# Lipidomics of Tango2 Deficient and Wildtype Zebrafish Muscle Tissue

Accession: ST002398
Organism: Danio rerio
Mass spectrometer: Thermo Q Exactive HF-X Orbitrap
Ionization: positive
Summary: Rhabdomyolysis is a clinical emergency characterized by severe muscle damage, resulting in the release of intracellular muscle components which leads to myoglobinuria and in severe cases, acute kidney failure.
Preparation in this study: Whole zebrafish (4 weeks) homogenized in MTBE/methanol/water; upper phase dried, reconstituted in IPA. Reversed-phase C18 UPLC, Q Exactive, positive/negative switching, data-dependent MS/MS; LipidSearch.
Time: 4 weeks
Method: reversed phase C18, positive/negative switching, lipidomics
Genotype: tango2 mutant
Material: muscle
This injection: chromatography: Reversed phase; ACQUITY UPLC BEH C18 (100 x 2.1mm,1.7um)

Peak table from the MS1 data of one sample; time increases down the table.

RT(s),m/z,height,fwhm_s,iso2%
70,531.242,2.1e6,5,-
70,531.278,1.9e6,8,-
70,365.106,1.9e6,5,-
71,409.184,4.5e6,7,-
71,567.241,4.5e6,12,-
71,509.198,4.2e6,12,-
71,453.210,4.2e6,8,-
71,593.255,3.8e6,7,-
71,415.194,3.7e6,10,-
71,459.220,3.5e6,12,-
71,473.236,3.5e6,8,-
71,517.263,3.3e6,12,-
71,341.157,3.1e6,10,-
71,365.158,3.1e6,11,-
71,497.236,3.1e6,8,-
71,625.282,3.0e6,8,-
71,345.152,2.8e6,11,-
71,585.290,2.7e6,10,-
71,521.200,2.6e6,15,-
71,515.247,2.6e6,10,-
71,309.131,2.6e6,11,-
71,307.044,2.5e6,10,-
71,397.184,2.5e6,16,-
71,455.225,2.4e6,18,-
71,339.141,2.3e6,8,-
71,427.194,2.2e6,11,-
71,295.116,2.2e6,7,-
71,571.273,2.2e6,5,-
71,401.179,2.0e6,11,-
71,413.179,2.0e6,8,-
71,485.236,2.0e6,10,-
71,475.215,1.9e6,14,-
71,353.157,1.9e6,15,-
71,355.173,1.9e6,10,-
71,535.216,1.7e6,12,-
71,429.210,1.6e6,7,-
71,439.194,1.5e6,8,-
72,493.205,1.2e7,14,-
72,431.168,1.1e7,14,-
72,361.126,1.1e7,14,-
72,599.391,9.3e6,16,-
72,373.126,7.4e6,12,-
72,435.163,7.2e6,14,-
72,429.153,7.1e6,12,-
72,358.228,6.4e6,7,-
72,505.205,6.0e6,14,-
72,503.190,5.2e6,14,-
72,447.163,5.0e6,15,-
72,403.194,4.8e6,10,-
72,355.116,4.6e6,14,-
72,387.142,4.1e6,11,-
72,485.179,4.0e6,14,-
72,517.207,3.9e6,14,-
72,461.180,3.7e6,14,-
72,559.216,3.6e6,14,-
72,459.164,3.5e6,12,-
72,375.142,3.5e6,14,-
72,299.089,3.3e6,14,-
72,507.221,3.2e6,14,-
72,415.137,3.0e6,15,-
72,565.225,2.9e6,14,-
72,519.222,2.9e6,14,-
72,577.226,2.8e6,14,-
72,321.131,2.8e6,11,-
72,449.178,2.8e6,14,-
72,325.105,2.8e6,12,-
72,679.294,2.7e6,14,-
72,541.206,2.6e6,12,-
72,533.202,2.5e6,14,-
72,399.200,2.5e6,11,-
72,621.251,2.5e6,12,-
72,403.138,2.5e6,11,-
72,635.267,2.4e6,14,-
72,397.127,2.4e6,12,-
72,341.100,2.3e6,11,-
72,457.204,2.2e6,8,-
72,445.148,2.2e6,12,-
72,311.089,2.2e6,11,-
72,677.278,2.2e6,12,-
72,313.105,2.2e6,12,-
72,323.147,2.1e6,12,-
72,693.308,2.1e6,14,-
72,691.294,2.1e6,14,-
72,545.201,2.0e6,15,-
72,637.282,2.0e6,12,-
72,501.176,2.0e6,10,-
72,325.163,2.0e6,12,-
72,527.191,2.0e6,8,-
72,311.147,1.8e6,8,-
72,367.116,1.8e6,11,-
72,557.295,1.7e6,11,-
72,633.253,1.7e6,11,-
72,497.180,1.6e6,12,-
72,457.241,1.5e6,18,-
72,290.160,1.4e6,10,-
74,419.168,1.9e7,15,-
74,477.210,1.3e7,14,11
74,533.237,1.2e7,14,-
74,357.131,1.1e7,14,-
74,372.244,9.6e6,6,-
74,487.195,9.1e6,14,-
74,531.221,8.5e6,15,-
74,549.231,8.4e6,15,-
74,471.200,8.3e6,15,-
74,545.237,8.2e6,15,-
74,413.157,7.9e6,15,-
74,489.211,7.5e6,15,-
74,415.173,7.0e6,15,-
74,417.152,6.9e6,15,-
74,473.179,6.6e6,14,-
74,607.272,6.6e6,15,-
74,591.278,6.6e6,14,-
74,551.247,6.5e6,15,-
74,561.232,5.3e6,14,-
74,605.257,5.3e6,15,-
74,491.190,5.2e6,15,-
74,563.247,5.1e6,14,-
74,469.184,5.0e6,14,-
74,547.216,5.0e6,14,-
74,501.211,4.9e6,15,-
74,587.247,4.9e6,15,-
74,455.168,4.8e6,15,-
74,329.157,4.8e6,14,-
74,433.184,4.8e6,14,-
74,443.168,4.7e6,15,-
74,416.228,4.6e6,15,-
74,427.173,4.4e6,15,-
74,529.206,4.3e6,15,-
74,371.147,4.3e6,14,-
74,603.278,4.3e6,14,-
74,287.089,4.2e6,15,-
74,445.184,4.1e6,15,-
74,343.116,3.9e6,14,-
74,483.200,3.7e6,14,-
74,623.267,3.6e6,14,-
74,661.283,3.6e6,12,-
74,721.341,3.6e6,14,-
74,499.196,3.5e6,14,-
74,585.231,3.5e6,11,-
74,369.131,3.4e6,12,-
74,603.242,3.4e6,14,-
74,485.216,3.4e6,15,-
74,559.253,3.3e6,14,-
74,619.273,3.3e6,15,-
74,575.247,3.3e6,15,-
74,617.257,3.1e6,14,-
74,491.226,3.1e6,14,-
74,882.570,3.0e6,10,-
74,681.308,3.0e6,14,-
74,461.236,2.9e6,16,-
74,643.273,2.9e6,12,-
74,515.192,2.9e6,14,-
74,665.314,2.9e6,15,-
74,411.142,2.9e6,14,-
74,385.126,2.8e6,12,-
74,573.232,2.8e6,12,-
74,271.094,2.8e6,14,-
74,385.184,2.7e6,16,-
74,737.334,2.6e6,12,-
74,701.315,2.6e6,12,-
74,429.189,2.6e6,14,-
74,543.259,2.6e6,14,-
74,471.165,2.5e6,11,-
74,599.247,2.5e6,14,-
74,503.226,2.4e6,14,-
74,675.299,2.4e6,14,-
74,367.174,2.3e6,19,-
74,381.132,2.3e6,14,-
74,369.189,2.3e6,17,-
74,511.195,2.3e6,12,-
74,441.209,2.2e6,21,-
74,591.241,2.2e6,12,-
74,621.288,2.2e6,14,-
74,387.199,2.2e6,7,-
74,775.350,2.2e6,8,-
74,381.189,2.1e6,15,-
74,471.307,2.1e6,12,-
74,371.111,2.1e6,12,-
74,609.287,2.0e6,14,-
74,489.176,2.0e6,12,-
74,435.199,2.0e6,12,-
74,605.295,2.0e6,15,-
74,425.214,1.9e6,15,-
74,717.309,1.8e6,12,-
74,735.320,1.8e6,11,-
74,565.262,1.8e6,8,-
74,777.365,1.8e6,10,-
74,555.221,1.8e6,12,-
74,482.261,1.8e6,16,-
74,659.268,1.8e6,12,-
74,571.215,1.8e6,7,-
74,649.283,1.7e6,11,-
74,615.242,1.7e6,10,-
74,513.268,1.7e6,8,-
74,411.200,1.7e6,11,-
74,733.341,1.6e6,12,-
74,439.230,1.6e6,19,-
74,647.268,1.6e6,11,-
74,795.375,1.5e6,10,-
74,687.299,1.5e6,8,-
74,343.173,1.4e6,14,-
74,566.318,1.4e6,15,-
74,255.121,1.4e6,17,-
74,629.257,1.3e6,10,-
74,538.287,1.3e6,19,-
75,345.131,2.2e7,14,8
75,475.195,1.3e7,15,-
75,589.262,7.5e6,14,-
75,527.227,6.8e6,15,-
75,529.242,6.1e6,14,-
75,397.163,5.9e6,14,-
75,473.215,5.8e6,14,-
75,543.221,5.6e6,15,-
75,513.211,5.3e6,14,-
75,699.406,5.2e6,12,-
75,571.252,5.0e6,15,-
75,547.253,4.9e6,15,-
75,399.142,4.9e6,15,-
75,647.304,4.6e6,15,-
75,645.288,4.5e6,14,-
75,663.299,4.4e6,14,-
75,601.263,4.4e6,14,-
75,497.216,4.0e6,15,-
75,359.147,4.0e6,14,-
75,535.252,3.9e6,14,-
75,327.120,3.9e6,14,-
75,453.189,3.7e6,14,-
75,346.253,3.5e6,5,-
75,585.268,3.4e6,14,-
75,443.225,3.1e6,19,-
75,719.325,3.0e6,12,-
75,703.330,3.0e6,12,-
75,557.237,2.9e6,14,-
75,649.319,2.9e6,12,-
75,627.278,2.9e6,11,-
75,587.284,2.9e6,14,-
75,705.346,2.8e6,12,-
75,411.179,2.7e6,12,-
75,395.147,2.7e6,14,-
75,659.304,2.7e6,14,-
75,525.212,2.6e6,15,-
75,643.308,2.4e6,14,-
75,353.136,2.4e6,12,-
75,657.289,2.3e6,7,-
75,613.299,2.2e6,14,-
75,313.162,2.2e6,14,-
75,469.221,2.2e6,12,-
75,499.252,2.2e6,19,-
75,467.205,2.2e6,14,-
75,661.319,2.1e6,14,-
75,549.269,2.0e6,12,-
75,633.324,1.9e6,14,-
75,685.320,1.9e6,11,-
75,759.357,1.9e6,14,-
75,501.268,1.8e6,21,-
75,689.350,1.8e6,11,-
75,571.291,1.8e6,14,-
75,470.260,1.8e6,19,-
75,466.265,1.7e6,16,-
75,617.293,1.7e6,10,-
75,510.292,1.7e6,14,-
75,301.105,1.6e6,11,-
75,309.168,1.6e6,14,-
75,539.227,1.6e6,14,-
75,671.340,1.5e6,12,-
75,295.152,1.5e6,17,-
75,383.205,1.5e6,12,-
75,557.200,1.5e6,10,-
75,365.194,1.4e6,18,-
75,392.228,1.4e6,11,-
75,448.255,1.3e6,11,-
75,283.154,1.3e6,10,-
75,265.143,1.3e6,11,-
75,656.350,1.2e6,14,-
75,464.250,1.2e6,15,-
77,403.173,1.4e7,12,-
77,401.158,1.4e7,14,-
77,459.199,1.3e7,15,-
77,457.184,8.6e6,14,-
77,515.226,8.5e6,15,-
77,517.242,8.5e6,15,-
77,573.268,6.1e6,15,-
77,443.205,5.7e6,14,-
77,455.205,4.9e6,15,-
77,329.136,4.5e6,12,-
77,461.215,4.3e6,14,-
77,341.136,4.1e6,12,-
77,575.284,4.0e6,14,-
77,441.152,3.9e6,15,-
77,557.274,3.8e6,15,-
77,631.309,3.7e6,14,-
77,339.121,3.6e6,14,-
77,417.188,3.3e6,12,-
77,483.236,3.0e6,14,-
77,569.236,2.9e6,14,-
77,381.167,2.8e6,12,-
77,677.315,2.7e6,14,-
77,541.243,2.5e6,14,-
77,631.273,2.4e6,14,-
77,209.117,2.1e6,12,-
77,311.126,2.1e6,11,-
77,495.200,2.0e6,17,-
77,611.283,1.9e6,12,-
77,427.230,1.8e6,15,-
77,525.249,1.8e6,12,-
77,442.192,1.7e6,10,-
77,395.183,1.7e6,10,-
77,633.288,1.7e6,10,-
77,526.287,1.6e6,17,-
77,361.162,1.6e6,10,-
77,379.152,1.6e6,7,-
77,483.257,1.5e6,21,-
77,519.278,1.5e6,18,-
77,355.152,1.5e6,12,-
77,715.330,1.5e6,8,-
77,351.178,1.4e6,7,-
77,673.319,1.4e6,8,-
77,508.276,1.4e6,19,-
77,584.329,1.3e6,15,-
77,568.334,1.2e6,8,-
77,582.313,1.2e6,19,-
78,499.231,5.2e6,17,-
78,457.220,2.9e6,12,-
78,439.209,2.8e6,12,-
78,367.152,2.7e6,12,-
78,553.242,2.5e6,27,-
78,427.209,2.4e6,11,-
78,615.279,2.0e6,12,-
78,383.183,2.0e6,11,-
78,613.263,1.8e6,11,-
78,627.315,1.6e6,12,-
78,408.223,1.5e6,16,-
78,673.354,1.5e6,8,-
78,334.186,1.5e6,12,-
78,223.133,1.2e6,14,-
79,385.163,8.1e6,15,-
79,511.231,3.6e6,15,-
79,439.173,3.5e6,14,-
79,629.293,3.4e6,14,-
79,497.253,2.3e6,13,-
79,437.194,2.2e6,12,-
79,423.178,2.1e6,11,-
79,541.280,1.9e6,13,-
79,583.255,1.9e6,11,-
79,544.224,1.6e6,11,-
79,528.302,1.3e6,12,-
79,589.299,1.2e6,10,-
81,713.422,6.6e6,10,-
81,441.189,6.5e6,15,-
81,502.245,4.5e6,11,-
81,399.178,3.6e6,14,-
81,430.243,2.4e6,10,-
81,518.277,2.3e6,7,-
81,218.906,2.0e6,25,-
81,615.314,1.9e6,12,-
81,559.290,1.9e6,12,-
81,599.285,1.6e6,14,-
81,452.249,1.5e6,15,-
81,325.141,1.3e6,10,-
81,453.226,1.3e6,10,-
81,413.193,1.1e6,10,-
82,486.285,1.1e7,13,-
82,441.131,1.1e7,11,-
82,414.215,9.0e6,10,-
82,501.246,3.7e6,12,-
82,555.258,3.6e6,14,-
82,531.258,3.4e6,20,-
82,369.087,2.6e6,11,-
82,518.246,2.4e6,14,-
82,996.601,2.3e6,10,-
82,270.316,2.2e6,8,-
82,481.221,2.2e6,12,-
82,495.237,2.1e6,14,-
82,519.257,2.0e6,13,-
82,515.264,1.9e6,13,-
82,475.231,1.8e6,15,-
82,409.199,1.7e6,8,-
82,423.214,1.6e6,11,-
82,555.294,1.6e6,10,-
82,441.225,1.5e6,13,-
82,487.232,1.4e6,12,-
82,467.242,1.4e6,11,-
82,500.235,1.4e6,11,-
82,469.257,1.4e6,11,-
82,465.226,1.3e6,10,-
83,283.118,4.9e6,14,-
83,513.248,4.4e6,25,-
83,438.322,1.9e6,6,-
83,265.107,1.9e6,14,-
83,481.257,1.8e6,14,-
83,498.804,1.7e6,8,-
83,485.252,1.6e6,15,-
83,235.169,1.2e6,13,-
83,293.211,1.1e6,18,-
85,369.169,3.5e6,18,-
85,398.241,2.3e6,15,-
85,519.318,2.1e6,7,-
85,237.185,1.8e6,13,-
85,249.112,1.4e6,11,-
85,307.189,1.1e6,13,-
